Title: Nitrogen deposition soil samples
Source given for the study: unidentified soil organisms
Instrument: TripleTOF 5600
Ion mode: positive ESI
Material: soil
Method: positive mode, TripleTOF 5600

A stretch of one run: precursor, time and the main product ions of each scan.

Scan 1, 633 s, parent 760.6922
355.3000 5
384.3293 39
386.3512 5
401.3535 32
665.5974 100
666.5917 3
667.5965 6
667.6466 3
683.5784 4
683.6011 10
683.6281 6
701.6155 51
702.6024 4
760.6920 7

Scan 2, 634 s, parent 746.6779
384.3284 31
388.3489 2
401.3518 24
665.5968 100
669.6038 5
669.6267 9
683.6103 18
687.6243 4
693.6031 3
693.6321 3
701.6194 49
723.6062 47
729.6429 3
746.6760 8

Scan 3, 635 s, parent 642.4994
80.0513 6
276.2341 30
297.2006 3
318.2774 31
339.2445 3
342.3175 3
360.3255 68
381.2884 7
561.6765 2
563.4011 4
563.4564 100
606.5841 3
642.5004 4

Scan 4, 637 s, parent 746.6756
384.3257 41
401.3531 38
665.5979 100
666.6049 4
669.6166 10
683.5851 5
683.6159 20
693.6367 7
701.6223 48
702.6100 5
723.6005 46

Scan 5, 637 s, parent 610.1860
73.0496 11
147.0623 7
221.0861 30
266.9994 22
281.0485 21
327.3481 8
355.0718 100
364.3156 4
400.9824 14
407.3552 4
574.5551 5
592.5208 17
593.4779 10
610.1792 41

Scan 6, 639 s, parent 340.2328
45.0364 14
55.0581 2
57.0786 5
73.0312 56
89.0599 48
101.0967 28
133.0871 55
145.1207 28
151.0966 4
177.1162 29
189.1477 13
239.1486 45
295.2192 100

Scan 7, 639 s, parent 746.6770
355.2977 3
384.3253 39
401.3532 30
402.3558 2
554.5214 4
665.5966 100
666.5985 3
669.6182 5
683.6091 23
687.6290 3
693.6273 5
701.6182 53
746.6726 4

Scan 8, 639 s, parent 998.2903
266.9992 9
281.0514 14
341.0222 21
355.0690 45
355.3091 7
371.1006 47
384.3272 33
429.0891 45
445.1212 25
503.1057 17
519.1362 9
665.6074 16
963.2731 8
998.2808 100

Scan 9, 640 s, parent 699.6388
105.0700 4
262.2479 4
263.2579 4
384.3256 16
400.3599 25
401.3545 13
417.3894 13
519.4831 3
663.5896 14
664.6208 3
681.5392 10
681.6280 100
682.6378 3
699.6329 20

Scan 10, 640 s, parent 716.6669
355.3000 10
384.3265 79
386.3457 11
400.3569 30
401.3555 31
417.3872 13
536.4960 16
554.5159 18
639.5865 13
665.6052 13
681.6254 100
699.6177 14
699.6470 18
716.6628 7

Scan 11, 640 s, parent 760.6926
355.2996 4
384.3250 31
395.3676 4
401.3508 26
563.6425 2
665.5943 100
683.6050 24
701.6180 50
760.7025 12

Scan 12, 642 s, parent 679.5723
100.1139 2
364.3684 2
379.3705 3
380.3904 6
381.3870 15
397.4169 8
524.4733 6
643.6062 3
643.6328 4
644.5102 4
661.5249 3
661.6205 4
661.6620 48
679.5718 100

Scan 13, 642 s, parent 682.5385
100.1140 4
364.3562 3
365.3610 5
381.3891 9
382.3892 14
645.6367 3
646.6321 100
664.6417 30

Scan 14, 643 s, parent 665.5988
100.1136 6
364.3613 6
366.3760 4
381.3849 23
383.4027 24
384.3298 3
647.6449 100
648.6234 3

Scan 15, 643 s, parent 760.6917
355.2982 5
367.3025 3
384.3242 34
386.3404 2
401.3523 28
665.5921 100
666.6011 2
683.6030 19
701.5508 3
701.6158 49
760.7026 4

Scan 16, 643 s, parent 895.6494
195.0350 68
355.3066 10
367.3063 5
384.3092 6
384.3336 40
401.3542 55
571.5510 9
665.5889 35
665.6169 18
701.5885 26
701.6183 37
750.5530 5
750.5879 10
895.6505 100

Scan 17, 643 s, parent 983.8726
384.3279 14
401.3567 19
664.6028 5
665.5956 100
683.6095 4
683.6538 2
947.8247 4
947.8812 2
965.8608 22
983.8715 80

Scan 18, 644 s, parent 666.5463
100.1131 5
366.3722 3
367.3815 4
381.3840 11
382.3875 14
383.3990 13
384.3204 3
384.4005 18
648.6461 100

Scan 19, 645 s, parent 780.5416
381.3670 7
381.3859 25
423.3654 10
520.4966 11
520.5159 8
575.4985 8
597.4679 10
597.5059 10
645.6274 66
663.6160 18
663.6515 9
681.6439 76
763.6107 25
780.5477 100

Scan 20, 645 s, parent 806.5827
106.0856 16
122.0955 29
384.3201 12
493.3943 13
507.3704 18
617.5130 17
623.4976 42
665.6062 14
667.6050 11
667.6287 15
701.6226 29
721.5123 9
738.5551 100
747.4879 21

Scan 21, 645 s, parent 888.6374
298.3083 2
316.3258 4
548.5403 74
566.5482 78
724.5751 12
724.6109 3
738.5109 3
738.5389 9
738.5720 3
740.2321 4
742.5823 100
870.6498 2
888.6425 26

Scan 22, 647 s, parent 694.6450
383.4009 10
384.4139 11
395.3730 6
409.4034 4
410.4164 8
413.3781 100
423.3062 4
522.4966 4
658.5508 4
658.5834 3
659.5534 3
676.5859 5
676.6424 17
676.6778 67

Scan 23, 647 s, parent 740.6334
100.1148 4
266.2542 7
276.2669 12
277.2660 4
381.3857 26
381.4041 5
542.5015 20
645.6292 78
645.6597 11
663.6390 14
663.6635 18
681.6201 14
681.6487 100
722.5551 12

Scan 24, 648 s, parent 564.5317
276.2339 21
276.2698 21
277.2249 28
278.2747 28
278.2936 14
296.2971 15
314.3100 23
318.2814 23
319.2932 98
360.3293 60
361.3279 85
546.5032 20
546.5359 94
564.5327 100

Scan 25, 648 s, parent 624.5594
97.0982 53
309.2423 27
334.2306 28
353.2538 10
409.3380 41
589.4770 100
606.4055 25
606.5314 76
607.4761 57
624.5652 13

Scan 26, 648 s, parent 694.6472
100.1108 3
109.0653 8
135.1180 2
366.3869 6
367.3730 18
384.3976 16
395.3737 4
410.3975 2
410.4232 2
413.3803 100
423.3092 11
649.6556 8
676.6763 48

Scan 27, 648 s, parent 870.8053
46.0689 5
413.3840 100
435.3417 4
435.3711 50
458.4388 81
458.4551 16

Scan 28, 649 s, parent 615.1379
223.0830 8
268.9968 7
269.9956 7
270.9978 4
282.0511 4
283.0495 4
284.0493 5
356.0674 5
357.0676 14
358.0659 23
359.0691 18
360.0702 11
404.9794 4
615.1440 100

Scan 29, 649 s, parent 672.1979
80.0509 100
107.0462 5
133.0636 8
147.0770 5
177.0893 4
181.0878 7
241.2271 10
269.2474 8
509.4644 7
587.4757 5
615.1476 5
636.5725 10
637.5399 14
655.5963 8

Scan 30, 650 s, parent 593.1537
73.0484 9
221.0822 18
266.9996 25
281.0518 21
334.2333 19
352.2503 20
355.0731 100
401.0006 16
487.4175 22
529.5198 11
557.5084 11
558.4629 19
575.5023 41
576.4683 24

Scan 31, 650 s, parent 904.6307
241.1436 11
242.1030 17
242.2849 38
353.1349 17
562.5006 26
562.5161 7
578.5488 55
578.5751 20
592.2639 13
596.5593 91
664.4777 11
754.6027 8
772.5994 100
886.6173 41

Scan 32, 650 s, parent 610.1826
73.0481 12
147.0649 11
221.0832 35
266.9980 37
281.0506 36
326.9642 7
355.0685 100
356.0722 22
371.1006 4
400.9848 20
415.0355 11
489.0493 5
577.1176 3
610.1795 43

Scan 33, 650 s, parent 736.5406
74.0976 69
386.3295 3
386.3488 4
439.2093 2
495.2600 5
551.3145 2
607.3781 5
607.3953 4
663.4368 2
663.4518 12
685.4370 100
685.4730 11
686.4290 4
736.5444 61

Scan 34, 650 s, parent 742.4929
80.0511 100
383.1406 2
439.2026 4
495.2671 26
551.3303 31
607.3891 35
663.4529 68
664.4482 2
742.4948 72

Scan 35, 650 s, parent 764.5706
80.0514 6
102.1286 100
383.1471 2
439.2040 16
495.2715 31
496.2665 2
551.3190 16
551.3448 6
607.3929 22
663.4468 29
663.4819 4
764.5672 31

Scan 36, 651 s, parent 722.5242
60.0829 4
383.1386 3
439.2067 13
495.2678 49
551.3314 42
607.3920 47
608.3930 2
663.4545 87
664.4620 2
708.6117 2
722.5268 100

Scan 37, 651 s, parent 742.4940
80.0506 100
439.2026 8
495.2672 30
551.3287 31
607.3907 39
663.4537 64
742.4939 61

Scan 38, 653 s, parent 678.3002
89.0629 23
133.0863 40
135.1170 19
161.0918 21
177.1088 46
259.2384 20
291.2327 73
403.3519 25
537.4934 66
549.4983 86
660.5856 68
661.4518 100
661.4649 63
661.5067 32

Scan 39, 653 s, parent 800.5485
136.1129 100
137.1144 48
457.4320 11
523.4705 81
552.3284 14
608.3948 20
609.4048 10
610.5726 12
663.4750 13
664.4666 13
665.4556 27
701.6191 11
782.6315 13
800.5434 30

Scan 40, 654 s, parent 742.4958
80.0501 100
383.1403 2
439.2010 7
495.2631 34
551.3233 37
607.3892 46
663.4474 75
664.4528 2
742.4882 63

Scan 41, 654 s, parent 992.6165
330.1723 9
495.2709 3
551.3289 9
607.3902 20
663.4528 100
680.4781 11

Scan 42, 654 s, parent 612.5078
73.0470 15
163.0763 10
221.0865 25
266.9988 19
268.0010 16
268.9972 22
281.0514 23
282.0535 15
283.0479 20
309.2425 20
355.0679 58
356.0687 42
357.0677 100
358.0667 15

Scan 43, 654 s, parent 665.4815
381.3843 14
383.4005 15
384.1425 12
439.2072 10
440.2058 32
441.2080 27
495.2656 13
496.2690 65
497.2726 100
552.3339 24
553.3359 84
608.3927 22
609.3978 100
647.6420 71

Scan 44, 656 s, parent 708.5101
381.3828 6
383.1393 4
439.2022 16
440.1995 4
495.2647 54
496.2711 10
551.3280 53
552.3355 3
607.3903 67
608.3919 3
645.6277 3
663.4528 100
664.4479 2
708.5134 52

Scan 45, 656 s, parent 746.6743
299.2555 3
355.3017 4
384.3281 33
401.3532 31
411.4209 2
665.5956 100
666.6118 3
669.6235 4
683.6124 16
693.6097 4
693.6333 2
701.6181 56

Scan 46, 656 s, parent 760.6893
355.2989 4
384.3276 36
395.3675 2
401.3530 29
665.5953 100
666.6200 2
683.5657 2
683.6047 17
697.6378 3
697.6610 4
701.6183 49
715.6519 3

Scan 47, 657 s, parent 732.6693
384.3199 47
385.3329 17
386.3404 14
401.3515 33
402.3546 12
665.5992 79
668.6143 15
669.6198 76
683.6161 10
697.6116 19
697.6415 100
701.6226 31
715.6661 34
732.6591 26

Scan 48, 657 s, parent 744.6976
80.0504 15
384.3259 20
386.3409 26
401.3506 16
403.3675 14
553.3383 6
609.3915 9
665.4572 7
667.6128 100
681.6481 5
685.6299 31
695.6438 5
726.6185 5
744.7043 14

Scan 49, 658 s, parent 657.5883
105.0711 5
117.0663 2
355.2917 2
358.3149 28
375.3333 15
375.3629 3
384.3136 10
384.3310 21
401.3579 13
589.5070 3
599.4966 4
639.4119 3
639.5796 100
657.5891 4

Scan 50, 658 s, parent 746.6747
285.2409 6
339.2874 5
355.3008 4
384.3259 45
401.3525 36
549.4822 10
665.5927 100
666.5914 3
669.6202 4
683.6009 19
693.6298 3
701.6149 55
723.5974 31
746.6671 7

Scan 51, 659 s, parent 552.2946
105.0700 18
107.0499 33
119.0486 16
121.0667 24
133.0651 59
145.0644 40
147.0819 39
159.0820 16
163.0771 100
177.0917 23
277.1223 14
295.1379 15
325.1385 17
552.2877 74

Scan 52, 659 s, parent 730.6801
105.0714 5
384.3259 39
386.3405 38
401.3512 27
403.3687 20
414.3734 23
431.3985 11
667.6105 100
685.6279 42
694.6418 5
695.6379 64
713.6576 20
723.6063 52
730.6876 12

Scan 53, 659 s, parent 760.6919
184.0742 2
355.2959 2
367.3081 5
384.3262 33
386.3382 9
401.3545 29
665.5971 100
666.6221 3
683.5650 3
683.6119 21
697.6558 2
701.6124 63
760.6931 22

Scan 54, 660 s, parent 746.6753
285.2413 25
339.2885 24
355.3011 4
367.3052 2
384.3259 48
401.3506 31
549.4832 42
567.4973 4
665.5938 100
669.6144 3
683.6025 21
701.6134 48
746.6855 4

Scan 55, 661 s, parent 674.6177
105.0730 8
145.0992 3
355.2942 6
358.3047 37
367.3081 4
375.3161 6
375.3405 13
384.3253 28
401.3534 23
639.5867 100
657.5093 6
657.5582 7
657.5831 19
657.6216 3

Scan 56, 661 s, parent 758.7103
74.0955 8
367.3017 11
384.3254 33
414.3670 11
414.3799 20
578.5613 10
663.5680 11
667.6165 17
681.5935 9
695.6391 100
699.6094 21
713.6359 32
713.6649 22
758.7047 31

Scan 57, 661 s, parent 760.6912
355.3050 3
384.3261 27
401.3521 25
665.5990 100
683.6075 19
701.6202 55
760.6972 16

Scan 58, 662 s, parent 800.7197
100.1139 5
355.2927 5
384.3202 29
401.3528 31
403.3646 2
431.3851 2
523.4764 31
638.5880 3
665.5977 100
667.6367 3
683.6043 31
701.6155 65
737.5684 2
800.7195 22

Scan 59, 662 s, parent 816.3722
133.0644 6
163.0751 5
401.3600 11
469.1994 5
525.4683 3
576.5186 3
636.5858 3
645.6548 13
665.5909 4
681.6177 9
753.6092 4
798.6249 4
799.3476 4
816.3694 100

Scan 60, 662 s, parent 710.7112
100.1098 4
364.3472 6
366.3673 6
381.3701 14
381.3948 4
383.3983 13
423.3616 4
521.5031 7
647.6433 100
647.6899 11
665.6566 56
674.6658 11
692.6547 4
707.5950 78
